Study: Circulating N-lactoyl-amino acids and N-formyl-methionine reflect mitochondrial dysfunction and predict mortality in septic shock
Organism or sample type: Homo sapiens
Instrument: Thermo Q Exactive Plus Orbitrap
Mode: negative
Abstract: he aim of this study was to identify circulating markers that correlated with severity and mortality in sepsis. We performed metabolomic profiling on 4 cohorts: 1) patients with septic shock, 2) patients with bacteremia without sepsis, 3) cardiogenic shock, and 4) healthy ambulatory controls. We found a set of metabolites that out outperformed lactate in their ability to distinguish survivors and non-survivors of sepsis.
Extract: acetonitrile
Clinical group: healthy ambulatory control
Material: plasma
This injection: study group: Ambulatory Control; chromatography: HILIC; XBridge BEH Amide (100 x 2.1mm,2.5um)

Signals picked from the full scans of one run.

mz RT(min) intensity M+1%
254.961 7.88 3.3e4 -
209.934 7.88 2.6e4 -
116.929 7.90 7.4e5 -
278.930 7.90 2.7e4 -
446.964 7.90 2.6e4 -
295.005 7.90 2.6e4 -
260.976 7.93 1.6e5 -
298.932 7.93 9.7e4 -
276.950 7.93 3.5e4 -
411.043 7.95 4.7e4 -
433.026 7.95 3.1e4 -
288.909 7.95 2.6e4 -
269.123 7.97 6.2e4 -
252.925 7.97 2.4e4 -
187.120 7.99 3.5e5 7
457.070 8.01 2.7e4 -
397.047 8.03 3.9e4 -
178.059 8.05 6.6e4 -
258.082 8.05 4.0e4 -
383.214 8.05 2.8e4 -
369.198 8.07 5.4e5 13
195.086 8.07 4.2e5 7
293.063 8.07 2.9e5 8
347.216 8.07 2.6e5 11
277.089 8.07 2.4e5 9
337.111 8.07 2.1e5 10
305.048 8.07 1.8e5 8
451.201 8.07 1.2e5 19
156.078 8.07 1.1e5 -
375.067 8.07 1.1e5 -
327.176 8.07 9.1e4 -
467.175 8.07 8.8e4 -
359.093 8.07 7.4e4 -
385.172 8.07 7.4e4 -
419.114 8.07 7.4e4 -
487.177 8.07 5.9e4 -
353.085 8.07 4.7e4 -
235.079 8.07 4.4e4 -
565.292 8.07 4.2e4 -
391.180 8.07 4.1e4 -
533.204 8.07 3.5e4 -
347.070 8.07 3.5e4 -
317.083 8.07 3.1e4 -
413.023 8.07 3.0e4 -
435.088 8.07 2.9e4 -
299.074 8.07 2.8e4 -
441.096 8.07 2.7e4 -
257.087 8.07 2.4e4 -
271.081 8.09 2.4e5 11
174.102 8.09 1.1e5 -
521.328 8.09 1.0e5 32
489.157 8.09 5.8e4 -
211.060 8.09 4.5e4 -
309.037 8.09 4.4e4 -
391.041 8.09 4.3e4 -
445.193 8.09 4.1e4 -
171.075 8.09 3.9e4 -
198.991 8.09 3.4e4 -
184.995 8.09 3.3e4 -
543.310 8.09 3.0e4 -
473.183 8.09 2.9e4 -
126.905 8.11 7.8e4 -
145.091 8.11 7.1e4 -
231.063 8.11 4.5e4 -
105.019 8.11 3.8e4 -
120.020 8.11 2.5e4 -
189.124 8.13 1.1e5 -
293.054 8.13 2.8e4 -
131.077 8.13 2.6e4 -
154.062 8.15 8.1e5 7
341.192 8.15 2.9e5 12
331.100 8.15 8.9e4 -
423.195 8.15 7.0e4 -
155.046 8.15 6.6e4 -
230.076 8.15 5.3e4 -
509.159 8.15 3.5e4 -
146.966 8.15 3.1e4 -
201.027 8.15 3.0e4 -
505.198 8.15 3.0e4 -
540.088 8.15 2.5e4 -
159.114 8.17 7.4e5 8
146.095 8.17 1.4e5 -
325.162 8.17 6.9e4 -
197.093 8.17 4.8e4 -
221.031 8.17 4.0e4 -
132.080 8.17 3.1e4 -
357.166 8.17 2.7e4 -
242.103 8.17 2.6e4 -
150.031 8.17 2.5e4 -
187.061 8.17 2.5e4 -
103.040 8.19 2.8e5 -
293.176 8.19 1.8e5 22
131.046 8.19 1.1e5 -
168.078 8.19 1.0e5 -
118.051 8.19 1.0e5 -
243.075 8.19 5.4e4 -
361.111 8.19 5.2e4 -
178.072 8.19 3.3e4 -
363.174 8.19 2.6e4 -
185.091 8.21 2.2e5 7
313.186 8.21 1.8e5 14
265.057 8.21 1.6e5 -
313.089 8.21 1.3e5 -
309.105 8.21 5.6e4 -
241.086 8.21 5.1e4 -
331.182 8.21 4.8e4 -
247.166 8.21 4.1e4 -
115.921 8.21 3.7e4 -
333.079 8.21 3.6e4 -
203.057 8.21 3.5e4 -
256.961 8.21 3.3e4 -
127.051 8.21 3.2e4 -
343.100 8.21 2.8e4 -
349.040 8.21 2.4e4 -
229.081 8.23 6.9e4 -
175.072 8.23 6.4e4 -
347.060 8.23 6.3e4 -
397.041 8.23 5.6e4 -
461.152 8.23 3.7e4 -
379.030 8.23 2.8e4 -
96.978 8.23 2.7e4 -
227.101 8.25 2.9e5 10
131.035 8.25 8.0e4 -
123.902 8.25 5.6e4 -
299.170 8.25 5.1e4 -
283.068 8.25 3.5e4 -
385.017 8.25 2.8e4 -
192.088 8.25 2.6e4 -
283.133 8.25 2.5e4 -
91.030 8.28 2.3e5 -
97.041 8.28 2.3e5 -
267.094 8.28 9.9e4 -
333.066 8.28 3.5e4 -
349.097 8.28 3.3e4 -
281.031 8.28 2.8e4 -
116.934 8.28 2.7e4 -
95.980 8.30 3.7e4 -
72.993 8.34 9.6e4 -
114.936 8.38 5.1e4 -
278.001 8.38 4.2e4 -
191.011 8.42 4.2e4 -
213.086 8.53 6.5e4 -
302.948 8.55 4.3e4 -
234.922 8.57 3.5e4 -
251.042 8.57 2.7e4 -
91.030 8.59 2.1e5 -
292.946 8.59 8.4e4 -
160.061 8.59 2.9e4 -
286.974 8.61 5.6e4 -
455.007 8.61 3.7e4 -
118.952 8.72 4.3e4 -
237.871 8.72 3.3e4 -
439.033 8.72 2.8e4 -
111.009 8.76 6.2e5 -
366.985 8.78 2.7e4 -
191.011 8.91 9.2e4 -
191.108 8.91 3.8e4 -
200.945 8.91 2.6e4 -
193.024 8.93 1.7e5 -
116.983 8.93 4.1e4 -
479.928 8.93 3.2e4 -
141.013 8.95 3.8e4 -
190.932 8.95 2.7e4 -
91.030 8.97 2.1e5 -
240.007 8.97 2.9e4 -
111.009 8.99 6.7e5 -
567.939 8.99 3.9e4 -
159.030 8.99 3.3e4 -
227.984 8.99 2.6e4 -
605.979 8.99 2.5e4 -
274.891 8.99 2.4e4 -
508.001 9.01 1.1e5 -
344.023 9.01 5.8e4 -
427.001 9.01 4.7e4 -
590.005 9.01 4.0e4 -
294.994 9.03 1.2e5 -
191.029 9.03 9.1e4 -
501.910 9.03 3.3e4 -
191.039 9.03 3.2e4 -
192.023 9.05 8.0e5 -
191.012 9.05 7.6e4 -
105.047 9.05 5.6e4 -
583.913 9.05 4.4e4 -
242.985 9.05 3.7e4 -
658.068 9.05 3.2e4 -
559.941 9.05 2.7e4 -
425.998 9.07 2.9e5 -
485.936 9.07 8.6e4 -
190.036 9.09 3.4e5 -
200.986 9.09 2.0e5 -
688.997 9.09 9.8e4 -
710.979 9.09 8.6e4 33
343.967 9.09 6.0e4 -
112.012 9.09 4.5e4 -
344.210 9.09 4.0e4 -
680.050 9.09 2.6e4 -
226.976 9.09 2.5e4 -
344.036 9.09 2.5e4 -
88.988 9.12 4.0e5 -
238.870 9.12 3.5e4 -
